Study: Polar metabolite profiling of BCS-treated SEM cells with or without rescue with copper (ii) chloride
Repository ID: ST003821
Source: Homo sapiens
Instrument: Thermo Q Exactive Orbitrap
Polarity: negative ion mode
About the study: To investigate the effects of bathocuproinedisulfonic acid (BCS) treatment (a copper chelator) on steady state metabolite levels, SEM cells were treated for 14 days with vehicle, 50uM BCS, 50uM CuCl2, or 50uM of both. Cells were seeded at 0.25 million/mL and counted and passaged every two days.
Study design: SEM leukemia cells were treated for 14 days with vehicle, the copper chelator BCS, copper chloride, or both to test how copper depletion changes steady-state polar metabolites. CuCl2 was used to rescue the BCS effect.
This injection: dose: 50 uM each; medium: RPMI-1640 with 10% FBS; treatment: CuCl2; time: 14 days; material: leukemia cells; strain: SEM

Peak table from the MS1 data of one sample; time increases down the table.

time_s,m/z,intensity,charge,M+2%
413,394.992,6.6e5,-,-
413,275.029,5.8e5,-,-
413,275.001,5.5e5,-,-
413,233.015,4.2e5,-,-
413,715.015,4.1e5,1,-
413,203.017,3.7e5,-,-
413,802.933,2.7e5,-,-
413,172.958,1.6e5,-,-
413,199.991,1.1e5,-,-
413,472.944,1.0e5,-,-
414,699.022,5.2e5,-,-
414,80.891,3.3e5,-,-
414,80.779,3.1e5,-,-
414,122.001,2.9e5,-,-
414,188.026,2.2e5,-,-
414,173.017,2.2e5,-,-
414,90.750,1.7e5,-,-
414,127.076,1.5e5,-,-
414,297.883,1.5e5,-,-
414,122.033,1.4e5,-,-
414,139.998,1.2e5,-,-
414,494.970,1.1e5,-,-
415,335.050,1.2e5,-,-
416,246.024,8.8e5,-,-
416,568.983,3.4e5,-,-
416,274.006,2.3e5,-,-
416,219.016,2.3e5,-,-
416,137.024,1.7e5,-,-
416,764.955,1.7e5,-,-
416,262.988,1.4e5,-,-
416,137.104,1.2e5,-,-
417,247.011,3.3e5,-,-
417,320.007,2.0e5,-,-
417,277.019,8.9e5,-,-
417,749.985,3.1e5,-,-
417,248.002,2.8e5,-,-
417,99.009,2.7e5,-,-
417,275.133,2.6e5,-,-
417,396.039,2.1e5,-,-
417,218.028,1.9e5,-,-
417,385.979,1.8e5,-,-
417,95.014,1.7e5,-,-
417,141.017,1.6e5,-,-
417,244.986,1.4e5,-,-
417,319.040,1.2e5,-,-
417,577.042,1.2e5,-,-
417,245.039,1.2e5,-,-
417,484.977,1.1e5,-,-
417,343.072,1.1e5,-,-
418,362.946,3.6e5,-,-
418,444.979,1.1e5,-,-
419,187.022,1.6e6,-,-
419,278.012,5.1e5,-,-
419,154.981,4.7e5,-,-
419,721.003,2.6e5,1,-
419,135.030,1.4e5,-,-
419,274.888,1.3e5,-,-
419,169.016,1.2e5,-,-
419,199.018,1.2e5,-,-
419,172.948,1.1e5,-,-
420,384.975,1.0e6,-,-
420,748.981,9.7e5,-,-
420,246.019,8.2e5,-,-
420,770.963,3.8e5,-,-
420,303.045,2.5e5,-,-
420,274.894,2.3e5,-,-
420,249.010,2.3e5,-,-
420,117.034,2.2e5,-,-
420,394.757,2.0e5,-,-
420,372.972,1.8e5,-,-
420,159.015,1.7e5,-,-
420,188.035,1.3e5,-,-
420,88.004,1.1e5,-,-
422,121.029,1.7e6,-,-
422,87.009,7.5e5,-,-
422,201.026,4.8e5,-,-
422,363.179,2.2e5,-,-
422,558.993,2.1e5,-,-
422,275.137,1.9e5,-,-
422,213.186,1.7e5,-,-
423,275.129,1.3e5,-,-
423,527.024,3.7e5,-,-
423,400.949,2.4e5,-,-
423,395.178,2.2e5,-,-
423,250.145,1.3e5,-,-
423,333.019,1.3e5,-,-
423,354.961,1.3e5,-,-
424,369.008,3.5e5,-,-
425,99.009,6.0e5,-,-
425,458.981,2.4e5,-,-
425,201.113,2.3e5,-,-
425,345.028,1.8e5,-,-
426,511.030,1.0e6,-,-
426,750.979,7.0e5,-,-
426,434.128,6.9e5,1,-
426,555.022,5.9e5,1,-
426,301.038,4.4e5,-,-
426,782.950,4.3e5,-,-
426,207.051,4.0e5,-,-
426,315.072,3.8e5,-,-
